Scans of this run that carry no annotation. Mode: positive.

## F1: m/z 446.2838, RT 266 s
m/z:
89.059; 103.075; 104.079; 117.090; 131.116; 133.090; 147.102; 158.092; 161.114; 177.120; 190.135; 194.148; 200.151; 221.139; 224.132; 252.951; 260.163; 294.840; 327.199; 348.861; 349.007; 365.845; 367.862; 370.249; 373.218; 407.202; 413.326; 446.289
norm. int.:
239; 1000; 98; 259; 107; 99; 368; 178; 114; 159; 90; 93; 119; 89; 119; 99; 108; 118; 125; 116; 98; 98; 117; 92; 89; 89; 93; 191

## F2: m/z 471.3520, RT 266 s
m/z:
109.064; 133.090; 147.107; 161.121; 175.098; 177.109; 180.109; 187.004; 191.128; 210.117; 215.005; 222.145; 235.165; 263.082; 275.184; 279.034; 286.184; 333.927; 389.311; 391.823; 400.285; 417.170; 440.692; 451.355; 454.344; 462.711; 468.269; 471.348
norm. int.:
130; 158; 200; 192; 132; 153; 226; 195; 130; 192; 151; 189; 205; 163; 148; 138; 180; 158; 140; 137; 127; 133; 172; 241; 207; 168; 128; 1000

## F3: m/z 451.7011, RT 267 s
m/z:
103.074; 113.025; 140.114; 175.150; 186.993; 232.996; 247.016; 275.012; 281.924; 307.000; 310.915; 311.039; 317.023; 339.265; 344.336; 366.879; 367.015; 392.809; 407.152; 415.869; 426.830; 431.184; 431.687; 432.190; 435.980; 438.012; 440.193; 440.688
norm. int.:
692; 311; 250; 250; 354; 509; 232; 238; 244; 256; 271; 378; 259; 265; 293; 219; 469; 219; 223; 226; 317; 271; 268; 241; 229; 305; 784; 1000

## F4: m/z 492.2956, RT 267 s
m/z:
81.070; 103.076; 117.090; 117.109; 127.082; 133.097; 159.038; 159.097; 177.113; 191.128; 202.114; 209.131; 223.158; 239.140; 246.159; 253.162; 263.073; 265.166; 320.881; 391.244; 392.245; 446.086; 447.252; 473.015; 489.294; 489.781; 490.314; 492.293
norm. int.:
47; 298; 48; 79; 51; 53; 52; 53; 80; 53; 50; 59; 55; 51; 75; 96; 50; 51; 47; 56; 47; 61; 101; 47; 132; 158; 54; 1000

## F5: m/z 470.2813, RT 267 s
m/z:
80.057; 81.031; 102.067; 103.075; 103.095; 104.081; 132.106; 133.090; 147.099; 151.088; 161.118; 163.121; 191.136; 206.140; 211.122; 213.113; 221.151; 252.144; 276.146; 319.175; 329.182; 334.707; 390.311; 431.178; 452.441; 467.798; 468.300; 470.282
norm. int.:
105; 131; 115; 398; 121; 89; 93; 135; 147; 135; 237; 125; 89; 91; 112; 111; 102; 125; 147; 93; 103; 92; 123; 132; 103; 210; 129; 1000

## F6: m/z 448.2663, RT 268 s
m/z:
81.034; 103.076; 129.091; 163.034; 177.091; 217.113; 250.182; 262.167; 283.173; 290.176; 302.173; 305.829; 311.202; 316.678; 320.863; 342.160; 348.875; 353.376; 362.858; 390.194; 392.831; 394.817; 425.515; 427.039; 431.694; 439.187; 440.212; 448.261
norm. int.:
264; 327; 321; 252; 309; 210; 216; 222; 252; 282; 372; 303; 213; 321; 315; 231; 240; 201; 216; 222; 267; 222; 198; 228; 243; 204; 267; 1000

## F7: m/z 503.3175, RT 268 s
m/z:
89.060; 101.059; 103.076; 117.095; 131.110; 133.085; 139.073; 146.101; 147.103; 161.116; 180.106; 184.117; 186.139; 191.128; 195.109; 221.139; 252.184; 253.161; 266.143; 324.175; 341.220; 350.881; 407.246; 421.331; 440.052; 446.906; 469.256; 488.458
norm. int.:
259; 113; 1000; 355; 234; 507; 151; 143; 714; 286; 147; 136; 180; 207; 277; 204; 121; 149; 157; 149; 113; 140; 138; 113; 161; 134; 125; 124

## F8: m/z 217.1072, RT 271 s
m/z:
143.104; 151.155; 164.970; 198.966; 217.107
norm. int.:
100; 71; 58; 88; 1000

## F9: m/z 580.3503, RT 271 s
m/z:
81.029; 89.059; 103.075; 131.108; 133.088; 133.103; 147.099; 148.110; 175.099; 177.110; 196.120; 221.143; 240.075; 279.188; 297.196; 355.737; 363.333; 373.067; 377.878; 387.217; 429.307; 473.303; 483.984; 527.596; 577.337; 577.874; 578.364; 580.342
norm. int.:
60; 63; 341; 48; 54; 50; 103; 57; 73; 133; 67; 105; 55; 51; 61; 55; 64; 50; 53; 65; 50; 52; 51; 57; 203; 173; 131; 1000

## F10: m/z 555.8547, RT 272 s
m/z:
102.067; 103.077; 103.094; 113.059; 117.091; 118.094; 119.089; 129.092; 133.088; 137.002; 147.102; 151.088; 197.101; 221.137; 233.116; 235.154; 260.160; 268.156; 353.230; 371.233; 383.148; 410.738; 435.506; 437.762; 500.510; 510.934; 526.294; 543.476
norm. int.:
392; 1000; 307; 310; 643; 389; 285; 282; 611; 342; 812; 498; 363; 301; 285; 332; 304; 323; 379; 326; 317; 326; 533; 288; 288; 291; 310; 420

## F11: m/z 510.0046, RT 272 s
m/z:
103.080; 131.005; 133.090; 186.982; 205.138; 209.054; 297.191; 321.923; 349.174; 356.953; 358.881; 363.713; 399.864; 406.483; 412.895; 448.285; 449.287; 453.953; 457.821; 461.815; 466.873; 471.365; 482.827; 498.488; 500.773; 507.498; 507.850; 507.991
norm. int.:
222; 177; 224; 156; 190; 207; 220; 154; 188; 199; 158; 235; 241; 184; 169; 156; 150; 216; 273; 186; 175; 162; 186; 513; 154; 1000; 156; 165

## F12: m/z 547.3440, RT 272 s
m/z:
103.077; 117.094; 131.111; 134.089; 147.104; 160.107; 179.127; 203.126; 220.162; 221.129; 243.149; 307.848; 309.194; 310.754; 313.320; 328.709; 330.408; 343.224; 368.087; 380.227; 388.889; 389.058; 407.011; 451.819; 519.787; 536.492; 544.383; 545.766
norm. int.:
1000; 587; 159; 151; 122; 134; 126; 182; 125; 111; 179; 173; 135; 106; 137; 167; 112; 125; 151; 173; 167; 187; 106; 165; 132; 135; 132; 151

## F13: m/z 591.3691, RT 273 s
m/z:
103.074; 104.076; 117.089; 133.088; 147.101; 148.106; 153.104; 173.095; 175.095; 177.120; 178.119; 206.145; 217.120; 219.131; 265.158; 287.160; 323.723; 326.701; 348.990; 351.865; 381.250; 393.221; 438.920; 466.064; 567.797; 576.125; 588.122; 591.365
norm. int.:
1000; 310; 889; 307; 538; 288; 285; 335; 316; 544; 500; 310; 266; 358; 294; 307; 323; 266; 291; 279; 260; 282; 285; 294; 307; 326; 304; 263

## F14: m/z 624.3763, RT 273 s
m/z:
103.076; 117.095; 131.104; 133.084; 161.143; 177.120; 184.121; 207.050; 217.132; 222.146; 274.169; 297.182; 328.984; 329.198; 332.946; 334.866; 372.862; 391.779; 416.322; 419.222; 488.012; 518.425; 537.761; 606.442; 621.896; 622.030; 622.392; 624.369
norm. int.:
119; 61; 51; 53; 67; 50; 57; 76; 62; 83; 56; 61; 52; 64; 55; 61; 67; 64; 82; 52; 59; 77; 63; 73; 189; 258; 302; 1000

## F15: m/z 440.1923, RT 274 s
m/z:
89.059; 119.086; 125.091; 133.088; 147.113; 148.105; 155.102; 213.012; 214.981; 229.198; 236.160; 249.036; 286.150; 288.901; 293.006; 297.163; 309.010; 313.032; 327.170; 357.245; 367.377; 379.806; 384.190; 427.044; 429.851; 431.189; 431.683; 440.191
norm. int.:
162; 166; 171; 245; 237; 130; 205; 247; 139; 128; 141; 149; 151; 211; 271; 230; 186; 237; 173; 164; 134; 171; 134; 156; 158; 173; 175; 1000

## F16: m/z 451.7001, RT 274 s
m/z:
87.046; 90.064; 103.074; 132.064; 133.103; 135.096; 147.100; 175.115; 177.113; 180.108; 191.131; 193.100; 211.110; 224.133; 224.177; 237.136; 283.171; 284.174; 293.022; 316.164; 341.229; 390.293; 404.904; 405.345; 413.838; 435.274; 440.186; 442.728
norm. int.:
428; 302; 749; 315; 260; 267; 312; 257; 640; 354; 434; 460; 341; 376; 280; 347; 351; 251; 248; 257; 260; 322; 267; 305; 277; 254; 1000; 293

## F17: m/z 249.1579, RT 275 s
m/z:
128.060; 146.117; 155.010; 158.092; 190.108; 205.164; 206.145; 207.130; 209.951; 213.116; 221.928; 223.101; 230.003; 230.996; 231.983; 232.917; 249.156
norm. int.:
119; 124; 107; 69; 216; 118; 51; 152; 93; 72; 137; 155; 136; 137; 100; 125; 1000

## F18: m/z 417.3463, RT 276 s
m/z:
103.073; 128.070; 129.091; 172.100; 191.073; 202.109; 207.052; 227.129; 227.160; 296.293; 312.287; 313.849; 313.890; 314.299; 335.151; 350.879; 358.291; 359.881; 360.868; 369.892; 371.977; 381.207; 386.900; 389.856; 399.224; 400.328; 402.175; 417.347
norm. int.:
45; 67; 60; 58; 46; 45; 84; 81; 44; 74; 142; 52; 50; 47; 48; 81; 248; 58; 45; 74; 75; 44; 77; 48; 52; 76; 54; 1000

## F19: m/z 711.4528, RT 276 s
m/z:
87.043; 87.081; 103.074; 133.083; 143.104; 199.146; 227.124; 237.131; 248.162; 268.160; 315.362; 323.204; 368.226; 372.109; 376.331; 395.406; 455.286; 456.203; 457.916; 557.276; 561.751; 567.996; 620.691; 624.471; 636.755; 684.237; 709.916; 711.451
norm. int.:
47; 20; 29; 21; 20; 29; 19; 40; 21; 35; 28; 21; 20; 21; 32; 21; 19; 20; 23; 20; 19; 32; 20; 20; 19; 26; 32; 1000

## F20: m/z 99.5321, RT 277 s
m/z:
79.019; 88.023; 90.020; 97.028
norm. int.:
1000; 897; 142; 644

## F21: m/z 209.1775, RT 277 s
m/z:
112.079; 114.103; 130.098; 136.031; 138.069; 146.116; 158.092; 188.969; 190.112
norm. int.:
651; 1000; 909; 444; 207; 76; 864; 303; 394

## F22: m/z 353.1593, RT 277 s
m/z:
103.076; 179.113; 194.903; 221.872; 224.119; 227.034; 229.074; 242.039; 254.877; 265.095; 270.928; 271.917; 273.852; 277.864; 290.900; 311.197; 315.024; 326.914; 333.219; 351.221; 353.161
norm. int.:
112; 93; 113; 108; 184; 20; 75; 77; 65; 101; 111; 15; 176; 145; 80; 85; 87; 48; 103; 96; 1000

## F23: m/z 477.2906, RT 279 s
m/z:
89.060; 101.059; 103.075; 117.091; 133.086; 147.100; 149.084; 161.121; 165.104; 177.116; 179.105; 209.144; 227.123; 231.141; 234.860; 240.233; 272.927; 277.147; 281.921; 284.171; 412.130; 444.879; 462.420; 474.286; 474.801; 475.278; 475.310; 477.284
norm. int.:
34; 34; 415; 68; 83; 172; 35; 67; 70; 43; 44; 41; 33; 44; 39; 38; 46; 34; 37; 37; 38; 38; 38; 62; 77; 93; 74; 1000

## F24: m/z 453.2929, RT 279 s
m/z:
101.061; 103.075; 117.091; 133.086; 147.102; 148.104; 161.119; 165.112; 173.125; 177.107; 187.118; 197.122; 224.128; 245.072; 263.132; 330.206; 330.845; 359.242; 366.860; 367.247; 392.895; 439.835; 447.253
norm. int.:
239; 919; 614; 297; 1000; 277; 477; 305; 282; 203; 201; 231; 216; 212; 191; 218; 184; 184; 186; 252; 237; 290; 358

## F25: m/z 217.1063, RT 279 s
m/z:
174.969; 174.999; 176.079; 186.954; 197.989; 201.129; 209.208; 217.105
norm. int.:
125; 118; 98; 112; 113; 20; 37; 1000

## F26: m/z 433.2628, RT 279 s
m/z:
87.045; 89.060; 131.107; 133.114; 142.070; 143.104; 147.090; 150.098; 180.102; 245.090; 245.140; 282.174; 299.055; 320.217; 347.200; 351.300; 359.397; 365.268; 388.913; 389.213; 412.836; 415.246; 429.268; 430.753; 431.157; 431.248; 431.289; 433.259
norm. int.:
90; 175; 125; 94; 167; 135; 108; 156; 174; 84; 173; 155; 112; 104; 140; 112; 132; 101; 88; 89; 125; 84; 112; 100; 89; 92; 152; 1000

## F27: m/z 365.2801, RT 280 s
m/z:
97.100; 99.084; 126.051; 161.119; 174.128; 179.106; 215.065; 234.947; 240.242; 260.090; 260.154; 263.214; 269.168; 295.195; 298.878; 307.274; 326.063; 327.977; 335.142; 337.036; 342.166; 346.284; 347.023
norm. int.:
664; 86; 781; 492; 414; 430; 453; 211; 617; 508; 664; 484; 812; 391; 703; 531; 633; 422; 180; 414; 539; 703; 1000

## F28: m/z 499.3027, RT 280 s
m/z:
89.059; 103.076; 104.078; 117.093; 133.090; 147.103; 161.122; 174.125; 177.115; 180.104; 184.113; 188.134; 220.984; 221.137; 232.117; 235.149; 251.082; 259.148; 263.146; 300.115; 309.182; 355.966; 381.202; 432.292; 448.889; 496.299; 496.827; 497.327
norm. int.:
309; 1000; 150; 165; 358; 756; 449; 195; 259; 152; 188; 154; 192; 154; 181; 183; 183; 186; 156; 184; 188; 165; 222; 184; 156; 156; 356; 305

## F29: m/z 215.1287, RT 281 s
m/z:
90.977; 105.055; 197.187; 215.125
norm. int.:
26; 1000; 85; 132

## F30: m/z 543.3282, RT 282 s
m/z:
85.064; 103.077; 104.082; 117.090; 133.088; 151.087; 161.121; 166.092; 205.140; 222.147; 233.161; 244.121; 253.163; 268.158; 274.896; 275.141; 277.153; 321.885; 321.941; 421.338; 424.986; 451.491; 478.791; 521.130; 540.342; 540.849; 541.341; 543.325
norm. int.:
46; 131; 40; 56; 72; 46; 48; 43; 39; 44; 42; 44; 77; 41; 42; 41; 46; 48; 41; 41; 42; 43; 53; 53; 73; 87; 102; 1000

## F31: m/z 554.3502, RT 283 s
m/z:
103.077; 117.069; 117.091; 131.107; 133.087; 146.091; 147.104; 158.092; 160.087; 161.119; 172.114; 173.120; 180.113; 191.128; 199.097; 221.148; 243.119; 255.100; 266.178; 297.686; 361.189; 378.208; 379.934; 475.328; 519.521; 544.772; 551.319; 552.293
norm. int.:
717; 186; 742; 231; 485; 168; 1000; 234; 204; 334; 197; 204; 175; 302; 175; 202; 204; 166; 166; 170; 179; 179; 179; 195; 184; 258; 283; 218

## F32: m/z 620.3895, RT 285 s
m/z:
87.081; 103.076; 104.079; 133.089; 147.107; 177.115; 191.121; 253.151; 261.153; 283.294; 287.947; 305.838; 310.824; 323.196; 344.887; 390.851; 420.810; 423.323; 440.814; 446.864; 447.830; 481.319; 486.320; 486.994; 540.053; 604.398; 617.953; 618.335
norm. int.:
411; 1000; 624; 475; 277; 299; 513; 398; 287; 280; 299; 271; 287; 373; 309; 277; 268; 271; 315; 462; 379; 258; 264; 312; 258; 287; 277; 264

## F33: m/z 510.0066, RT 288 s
m/z:
117.078; 133.089; 166.085; 195.108; 199.091; 225.892; 237.155; 239.931; 247.920; 258.199; 282.853; 336.360; 341.940; 409.943; 415.240; 435.839; 437.131; 441.851; 452.493; 453.961; 480.983; 482.003; 498.493; 499.952; 504.216; 507.505; 507.855; 508.002
norm. int.:
346; 253; 284; 299; 425; 372; 234; 377; 194; 214; 310; 200; 206; 194; 211; 296; 335; 282; 225; 220; 349; 268; 1000; 189; 211; 479; 206; 575

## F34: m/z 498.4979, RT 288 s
m/z:
89.056; 205.143; 245.076; 256.968; 298.067; 301.217; 317.104; 325.843; 327.215; 330.972; 332.859; 338.895; 341.916; 342.967; 348.883; 359.256; 363.372; 365.671; 370.167; 376.013; 407.173; 416.754; 418.995; 437.826; 450.963; 458.786; 479.448; 498.492
norm. int.:
607; 423; 428; 488; 524; 381; 458; 345; 363; 357; 738; 428; 363; 339; 643; 387; 405; 393; 583; 464; 381; 447; 482; 506; 387; 440; 607; 1000

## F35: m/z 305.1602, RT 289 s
m/z:
115.075; 191.047; 209.074; 229.887; 235.094; 245.073; 251.085; 253.108; 260.910; 263.009; 305.156
norm. int.:
93; 53; 137; 140; 104; 117; 56; 149; 139; 99; 1000

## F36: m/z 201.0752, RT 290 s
m/z:
128.005; 155.065; 176.983; 177.981; 201.074
norm. int.:
111; 105; 68; 112; 1000

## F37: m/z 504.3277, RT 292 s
m/z:
89.062; 103.076; 104.080; 117.092; 131.106; 133.087; 134.090; 147.066; 147.102; 175.133; 177.111; 178.113; 191.127; 205.140; 235.153; 239.142; 293.199; 297.185; 311.208; 373.219; 421.236; 479.285; 501.351; 504.335
norm. int.:
127; 1000; 160; 748; 133; 729; 155; 92; 260; 84; 278; 97; 245; 138; 151; 101; 109; 82; 100; 125; 121; 90; 99; 139

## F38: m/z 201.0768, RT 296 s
m/z:
85.098; 97.995; 128.981; 181.973; 184.982; 201.075
norm. int.:
50; 129; 35; 87; 112; 1000

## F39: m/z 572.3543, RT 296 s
m/z:
101.067; 103.082; 104.083; 117.094; 131.108; 133.089; 147.102; 161.117; 191.118; 205.147; 217.123; 224.150; 239.154; 254.164; 366.296; 377.451; 415.248; 449.273; 473.269; 505.771; 513.505; 550.645; 550.993; 554.844; 556.593; 559.943; 570.366; 572.348
norm. int.:
126; 133; 157; 394; 139; 126; 176; 254; 145; 172; 150; 157; 123; 172; 146; 164; 111; 165; 122; 210; 113; 117; 133; 116; 131; 194; 122; 1000

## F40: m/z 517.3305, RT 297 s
m/z:
89.059; 99.091; 101.059; 103.074; 117.091; 118.095; 133.082; 136.085; 141.072; 147.101; 165.114; 233.158; 245.154; 254.123; 260.072; 313.878; 317.186; 346.830; 354.198; 381.839; 382.742; 388.130; 418.839; 427.881; 465.267; 492.797; 507.498; 515.158
norm. int.:
367; 462; 471; 717; 1000; 521; 383; 383; 371; 696; 725; 408; 496; 433; 400; 413; 446; 383; 375; 387; 504; 500; 383; 354; 392; 392; 350; 479

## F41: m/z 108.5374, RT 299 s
m/z:
81.520; 90.527; 90.942; 97.515; 98.513; 98.540; 99.532; 99.605
norm. int.:
206; 254; 146; 495; 1000; 153; 193; 106

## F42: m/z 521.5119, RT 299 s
m/z:
121.084; 213.122; 232.932; 274.847; 291.108; 346.075; 349.881; 402.977; 408.201; 414.215; 429.827; 433.946; 435.486; 440.002; 442.484; 451.489; 457.336; 498.476; 498.985; 499.501; 502.927; 507.497; 508.514; 516.522; 519.015; 519.319; 519.513; 520.001
norm. int.:
391; 246; 265; 271; 222; 277; 246; 302; 277; 228; 255; 259; 320; 243; 409; 237; 252; 369; 252; 474; 246; 936; 252; 437; 452; 1000; 382; 314

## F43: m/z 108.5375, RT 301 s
m/z:
88.021; 98.514
norm. int.:
337; 1000

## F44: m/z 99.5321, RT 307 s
m/z:
79.018; 88.021; 97.030
norm. int.:
494; 1000; 865

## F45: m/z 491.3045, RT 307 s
m/z:
89.062; 101.060; 103.078; 117.091; 131.069; 131.110; 133.090; 147.102; 158.092; 177.109; 187.114; 213.172; 223.928; 266.938; 275.170; 283.190; 309.187; 403.244; 414.826; 417.244; 445.274; 447.269; 448.009; 473.078; 488.291; 488.804; 489.295; 491.302
norm. int.:
49; 67; 233; 101; 44; 140; 75; 151; 47; 85; 74; 50; 49; 58; 43; 49; 47; 41; 46; 79; 61; 73; 50; 41; 54; 85; 74; 1000

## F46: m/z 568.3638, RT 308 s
m/z:
103.076; 117.094; 129.090; 133.085; 135.104; 147.103; 154.903; 158.096; 216.131; 233.902; 244.909; 267.180; 273.125; 275.186; 278.698; 279.181; 388.813; 398.794; 408.269; 411.841; 456.786; 473.178; 497.336; 501.886; 537.958; 565.327; 566.307; 566.833
norm. int.:
655; 1000; 383; 431; 352; 404; 328; 435; 383; 331; 445; 441; 476; 410; 331; 576; 359; 359; 386; 341; 386; 348; 365; 376; 435; 607; 524; 331

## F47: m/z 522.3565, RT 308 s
m/z:
103.079; 117.090; 129.088; 133.085; 147.108; 161.113; 178.021; 191.131; 202.119; 219.140; 243.124; 254.973; 262.105; 303.255; 324.245; 343.812; 383.214; 410.333; 418.917; 463.832; 490.009; 498.489; 499.921; 507.498; 508.013; 512.004; 519.315; 520.018
norm. int.:
266; 327; 190; 562; 213; 196; 188; 302; 257; 188; 192; 236; 200; 171; 205; 186; 169; 260; 236; 186; 238; 169; 181; 1000; 308; 203; 306; 169

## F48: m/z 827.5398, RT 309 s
m/z:
131.074; 134.088; 158.133; 163.074; 216.117; 327.208; 353.167; 373.186; 479.286; 495.209; 549.747; 558.650; 613.222; 616.416; 624.058; 674.245; 682.722; 685.403; 697.107; 700.610; 702.902; 764.715; 779.342; 806.954; 816.879; 824.610; 825.964; 827.536
norm. int.:
22; 20; 25; 18; 24; 16; 18; 16; 19; 22; 18; 22; 19; 20; 23; 17; 18; 29; 31; 23; 21; 16; 17; 30; 23; 40; 38; 1000

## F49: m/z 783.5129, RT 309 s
m/z:
95.049; 249.162; 281.142; 287.038; 417.257; 438.925; 449.111; 486.731; 491.727; 500.222; 506.818; 514.170; 519.745; 564.783; 572.782; 575.018; 595.091; 598.622; 628.857; 637.223; 641.850; 705.782; 730.080; 736.512; 762.788; 781.226; 781.958; 783.507
norm. int.:
19; 21; 17; 20; 15; 16; 15; 14; 15; 19; 15; 14; 16; 19; 16; 18; 21; 23; 15; 17; 21; 28; 21; 14; 14; 15; 16; 1000

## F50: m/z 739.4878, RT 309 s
m/z:
87.042; 135.090; 135.882; 231.164; 237.037; 266.181; 354.833; 359.242; 374.161; 404.208; 405.862; 453.201; 468.362; 490.268; 503.807; 547.483; 550.466; 571.555; 598.366; 609.760; 638.539; 672.869; 680.977; 686.800; 702.158; 717.888; 735.986; 739.484
norm. int.:
19; 25; 16; 25; 20; 22; 21; 19; 17; 17; 28; 24; 29; 18; 19; 22; 19; 15; 15; 19; 19; 22; 14; 16; 26; 19; 17; 1000

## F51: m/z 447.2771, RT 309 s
m/z:
103.073; 113.060; 165.103; 191.102; 205.145; 214.109; 229.155; 253.911; 260.904; 272.973; 275.124; 279.182; 281.060; 308.266; 351.783; 357.301; 359.874; 366.886; 375.234; 386.831; 389.856; 403.398; 406.332; 407.335; 417.252; 432.258; 444.263; 447.275
norm. int.:
107; 113; 115; 82; 96; 87; 100; 88; 110; 100; 110; 118; 135; 85; 115; 139; 110; 92; 87; 87; 99; 116; 83; 115; 84; 81; 97; 1000

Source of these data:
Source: Homo sapiens
MS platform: maXis
Material: facial skin swab
Extract: ethanol-water 1:1
Clinical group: healthy
Method: C18 reverse phase, ESI positive, maXis
Project: Shiseido skin samples
Keywords: skin, beauty products
